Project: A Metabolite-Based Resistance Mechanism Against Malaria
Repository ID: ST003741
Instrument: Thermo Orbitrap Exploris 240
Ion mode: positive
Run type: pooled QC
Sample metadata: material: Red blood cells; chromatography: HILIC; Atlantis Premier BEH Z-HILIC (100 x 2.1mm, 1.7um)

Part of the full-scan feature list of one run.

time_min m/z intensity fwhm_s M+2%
15.77 892.4108 3.9e4 11 -
15.79 307.0828 3.1e5 6 -
15.79 132.1017 2.6e5 311 -
15.79 890.5879 2.2e5 11 -
15.79 890.7647 2.2e5 13 -
15.79 68.2406 2.1e5 6 -
15.79 799.5279 2.0e5 6 -
15.79 857.8695 2.0e5 10 -
15.79 779.8821 1.9e5 14 -
15.79 780.0645 1.4e5 6 -
15.79 896.4449 1.1e5 8 -
15.79 797.3169 1.0e5 6 -
15.79 799.5801 9.5e4 18 -
15.79 891.0593 9.4e4 18 -
15.79 800.0508 8.6e4 15 -
15.79 893.4695 8.3e4 16 -
15.79 639.6141 7.8e4 10 -
15.79 863.1606 7.5e4 10 -
15.79 68.3509 7.1e4 6 -
15.79 867.4610 6.8e4 6 -
15.79 368.2193 6.5e4 9 -
15.79 862.9599 5.4e4 6 -
15.79 802.5201 5.3e4 8 -
15.79 892.3522 5.3e4 16 -
15.79 779.1532 4.9e4 11 -
15.79 892.2366 4.3e4 21 -
15.79 153.2908 4.1e4 6 -
15.80 779.4262 5.0e5 7 -
15.80 779.6996 4.8e5 10 -
15.80 779.5174 4.1e5 14 -
15.80 666.0695 3.4e5 11 -
15.80 779.3352 3.3e5 7 -
15.80 146.1649 3.2e5 11 -
15.80 841.3335 2.9e5 18 -
15.80 890.7045 2.9e5 4 -
15.80 228.1955 2.3e5 120 -
15.80 890.6465 2.2e5 14 -
15.80 759.3013 2.1e5 4 -
15.80 857.0672 1.6e5 7 -
15.80 170.1173 1.5e5 11 -
